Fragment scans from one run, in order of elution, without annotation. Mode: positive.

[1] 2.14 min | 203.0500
# m/e, Relative intensity
88.113, 153
116.125, 502
126.163, 185
129.083, 83
143.114, 973
157.140, 156
158.173, 718
160.162, 134
161.201, 191
171.033, 50
172.168, 605
185.107, 999
186.160, 72
187.094, 47

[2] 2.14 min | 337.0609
# m/e, Relative intensity
132.089, 66
138.120, 60
146.086, 46
175.118, 232
203.120, 999
204.048, 700
217.115, 639
221.111, 125
233.159, 194
247.142, 916
275.146, 74
279.142, 637
291.144, 128
293.177, 111

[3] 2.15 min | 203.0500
# m/e, Relative intensity
100.137, 519
113.030, 109
116.116, 495
118.060, 124
133.109, 529
143.185, 558
146.047, 102
158.107, 386
159.081, 184
160.049, 151
161.117, 121
172.087, 612
175.009, 376
185.150, 999

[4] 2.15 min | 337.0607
# m/e, Relative intensity
132.073, 78
138.115, 75
175.107, 239
178.058, 50
203.103, 999
204.053, 760
217.098, 664
221.114, 125
233.126, 202
247.139, 909
275.124, 67
279.164, 628
291.136, 116
293.196, 113

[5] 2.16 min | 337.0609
# m/e, Relative intensity
132.070, 74
138.120, 72
146.104, 43
175.088, 218
203.119, 999
204.052, 698
217.082, 624
221.120, 119
233.125, 204
247.125, 934
275.190, 69
279.177, 657
291.126, 139
293.208, 135

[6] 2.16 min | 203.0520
# m/e, Relative intensity
88.078, 264
100.081, 383
116.070, 236
125.131, 106
126.138, 99
132.059, 78
143.102, 563
158.199, 587
159.098, 228
160.125, 145
172.122, 502
175.084, 194
185.110, 999
185.984, 177

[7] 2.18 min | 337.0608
# m/e, Relative intensity
132.039, 71
138.069, 63
146.042, 43
175.072, 253
203.073, 999
204.000, 687
217.052, 670
221.083, 106
233.072, 210
247.128, 952
275.076, 67
279.094, 621
291.062, 134
293.131, 115

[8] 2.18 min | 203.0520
# m/e, Relative intensity
115.117, 216
116.100, 384
119.154, 136
125.126, 243
131.113, 94
133.175, 393
143.042, 748
147.121, 172
149.993, 133
158.161, 605
159.155, 363
171.208, 131
172.109, 596
185.166, 999

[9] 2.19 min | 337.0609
# m/e, Relative intensity
132.102, 60
138.076, 68
146.049, 52
175.071, 236
203.059, 999
203.997, 692
217.070, 664
221.066, 116
233.112, 201
247.079, 903
275.077, 66
279.113, 615
291.111, 145
293.152, 113

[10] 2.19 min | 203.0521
# m/e, Relative intensity
114.147, 235
116.145, 696
118.120, 153
130.098, 140
133.167, 204
142.987, 852
158.150, 545
159.089, 401
160.125, 202
171.209, 118
172.150, 465
175.087, 861
185.163, 999
186.157, 117

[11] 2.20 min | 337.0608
# m/e, Relative intensity
132.021, 75
138.095, 63
146.076, 41
175.105, 221
203.103, 999
204.033, 681
217.092, 632
221.081, 115
233.096, 182
247.098, 923
275.137, 55
279.145, 627
291.127, 140
293.132, 105

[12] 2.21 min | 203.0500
# m/e, Relative intensity
82.998, 142
115.115, 254
118.046, 69
143.017, 502
143.999, 84
146.081, 108
150.147, 213
157.138, 91
160.160, 262
172.159, 249
175.221, 394
185.185, 999
186.110, 79
188.165, 331

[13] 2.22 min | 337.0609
# m/e, Relative intensity
132.038, 68
138.085, 78
175.070, 219
178.056, 42
203.120, 999
204.039, 664
217.113, 645
221.095, 118
233.092, 195
247.113, 911
275.121, 67
279.116, 621
291.123, 167
293.162, 118

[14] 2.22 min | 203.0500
# m/e, Relative intensity
114.023, 159
116.148, 358
121.129, 119
125.120, 153
133.129, 450
143.069, 688
146.056, 139
157.194, 179
159.171, 181
161.113, 332
172.125, 583
185.088, 999
186.205, 245
188.091, 114

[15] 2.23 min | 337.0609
# m/e, Relative intensity
132.059, 72
138.092, 71
146.028, 45
175.093, 230
203.103, 999
204.034, 682
217.080, 618
221.088, 123
233.099, 220
247.115, 905
275.118, 66
279.137, 634
291.126, 141
293.144, 115

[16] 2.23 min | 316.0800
# m/e, Relative intensity
154.174, 217
156.137, 152
163.189, 82
183.084, 126
195.125, 177
207.154, 86
211.126, 302
213.172, 87
225.186, 146
239.186, 999
253.204, 332
255.244, 103
258.142, 232
271.176, 336

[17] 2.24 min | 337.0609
# m/e, Relative intensity
132.058, 74
138.105, 78
146.073, 41
175.089, 228
203.111, 999
204.039, 711
217.112, 668
221.104, 113
233.129, 206
247.136, 918
275.166, 62
279.154, 630
291.146, 153
293.196, 128

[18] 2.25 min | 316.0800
# m/e, Relative intensity
136.176, 175
138.147, 337
154.133, 237
156.111, 166
183.063, 104
195.097, 195
211.104, 289
213.131, 89
225.128, 163
239.131, 999
253.181, 334
256.192, 347
258.133, 165
271.123, 336

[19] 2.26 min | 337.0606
# m/e, Relative intensity
132.025, 84
138.113, 60
146.049, 48
175.075, 211
203.092, 999
204.015, 707
217.095, 649
221.099, 117
233.113, 223
247.121, 954
275.119, 82
279.134, 625
291.152, 166
293.161, 142

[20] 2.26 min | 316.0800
# m/e, Relative intensity
136.180, 168
154.118, 235
156.141, 187
183.093, 139
195.136, 183
207.192, 98
211.146, 297
213.141, 87
225.185, 147
239.173, 999
253.204, 320
255.230, 101
258.157, 274
271.154, 350

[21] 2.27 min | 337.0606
# m/e, Relative intensity
132.091, 87
138.104, 73
175.122, 234
178.130, 45
203.143, 999
204.070, 722
217.135, 613
221.130, 113
233.123, 202
247.161, 938
275.198, 67
279.172, 655
291.131, 132
293.191, 118

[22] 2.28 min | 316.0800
# m/e, Relative intensity
136.149, 172
154.108, 226
156.122, 172
181.187, 123
183.112, 126
195.106, 186
211.118, 312
213.129, 101
225.139, 169
239.145, 999
253.188, 335
256.234, 375
258.158, 310
271.146, 365

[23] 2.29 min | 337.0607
# m/e, Relative intensity
132.045, 70
138.088, 75
146.026, 44
175.078, 250
203.079, 999
204.031, 741
217.057, 707
221.095, 133
233.093, 195
247.109, 991
275.155, 74
279.134, 683
291.120, 169
293.116, 115

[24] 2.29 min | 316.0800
# m/e, Relative intensity
154.173, 229
156.183, 156
168.168, 68
183.116, 99
195.145, 184
207.157, 91
211.162, 306
213.197, 88
225.187, 157
239.187, 999
253.224, 320
255.271, 105
258.192, 130
271.165, 330

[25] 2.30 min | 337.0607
# m/e, Relative intensity
132.057, 84
138.109, 76
175.080, 236
178.077, 46
203.130, 999
204.051, 724
217.090, 663
221.127, 117
233.110, 205
247.129, 976
275.122, 61
279.167, 655
291.144, 170
293.160, 123

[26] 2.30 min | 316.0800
# m/e, Relative intensity
136.181, 180
154.112, 260
156.143, 178
163.200, 88
181.174, 136
183.101, 106
195.113, 177
211.124, 306
213.129, 98
225.144, 153
239.128, 999
253.191, 311
258.146, 158
271.144, 371

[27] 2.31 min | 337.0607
# m/e, Relative intensity
132.039, 76
138.095, 75
175.060, 253
178.064, 42
203.097, 999
204.023, 712
217.110, 664
221.123, 127
233.098, 206
247.093, 945
275.125, 60
279.115, 660
291.092, 139
293.138, 120

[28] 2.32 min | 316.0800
# m/e, Relative intensity
136.162, 164
138.171, 335
154.114, 264
156.128, 161
163.171, 102
183.065, 162
195.112, 188
211.105, 300
225.118, 187
239.140, 999
253.162, 332
256.248, 387
258.142, 263
271.133, 350

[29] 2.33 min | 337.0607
# m/e, Relative intensity
132.003, 66
138.077, 61
175.066, 204
178.024, 41
203.090, 999
204.012, 680
217.077, 627
221.054, 113
233.068, 195
247.098, 908
275.139, 65
279.125, 634
291.053, 139
293.145, 127

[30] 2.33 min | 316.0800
# m/e, Relative intensity
138.165, 51
154.130, 35
211.119, 47
239.140, 165
253.174, 48
256.183, 52
257.325, 999
271.125, 51

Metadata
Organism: Homo sapiens
Instrument: LTQ Orbitrap Velos (Thermo Scientific)
Preparation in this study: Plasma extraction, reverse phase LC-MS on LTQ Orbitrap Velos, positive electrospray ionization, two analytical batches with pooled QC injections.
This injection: material: maternal plasma
Title: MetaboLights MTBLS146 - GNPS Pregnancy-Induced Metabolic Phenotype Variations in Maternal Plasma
